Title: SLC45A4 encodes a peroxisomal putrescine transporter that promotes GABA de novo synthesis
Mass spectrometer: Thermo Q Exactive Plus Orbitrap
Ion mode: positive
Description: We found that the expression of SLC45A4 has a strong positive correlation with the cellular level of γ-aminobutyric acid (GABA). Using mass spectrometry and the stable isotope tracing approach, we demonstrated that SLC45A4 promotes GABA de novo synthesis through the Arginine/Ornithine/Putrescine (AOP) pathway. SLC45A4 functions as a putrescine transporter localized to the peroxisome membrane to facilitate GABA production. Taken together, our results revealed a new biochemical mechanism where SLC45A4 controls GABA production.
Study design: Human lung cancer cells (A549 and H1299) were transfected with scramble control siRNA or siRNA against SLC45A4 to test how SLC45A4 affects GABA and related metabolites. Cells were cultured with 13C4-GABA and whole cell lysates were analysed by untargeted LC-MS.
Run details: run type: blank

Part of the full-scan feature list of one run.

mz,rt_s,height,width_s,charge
262.897,950,6.3e4,102,-
134.081,951,9.3e4,155,-
147.113,951,7.0e4,347,-
175.119,952,8.1e4,113,-
146.081,952,5.8e4,333,-
116.071,954,1.0e5,158,-
156.077,957,5.4e4,75,-
262.906,958,7.7e4,47,-
242.907,958,6.8e4,111,-
246.933,958,6.2e4,134,-
142.948,959,5.0e5,108,-
122.081,960,6.3e5,157,-
164.930,960,4.2e5,138,-
205.068,961,6.2e4,127,-
186.912,962,1.2e5,153,-
220.925,965,1.3e5,104,-
132.065,983,6.0e4,349,-
237.163,989,2.2e5,216,-
272.200,989,8.9e4,188,-
135.080,989,5.5e4,183,-
286.216,989,1.9e5,350,-
324.216,1038,1.1e5,159,1
330.263,1048,6.6e4,148,-
189.073,1053,9.6e4,135,-
150.112,1054,7.2e4,783,-
152.128,1058,7.1e4,153,-
186.995,1068,3.1e5,292,-
210.956,1068,1.5e5,139,-
84.045,1070,8.7e4,352,-
327.007,1071,1.6e5,142,-
329.005,1071,1.6e5,547,1
264.253,1072,1.3e5,147,-
436.341,1072,1.2e5,94,1
304.248,1072,1.2e5,149,-
396.394,1072,5.5e4,14,-
226.987,1074,2.0e5,136,-
211.096,1074,9.3e4,152,-
338.341,1075,2.1e5,15,1
284.185,1076,2.1e5,148,-
230.247,1076,2.2e5,26,-
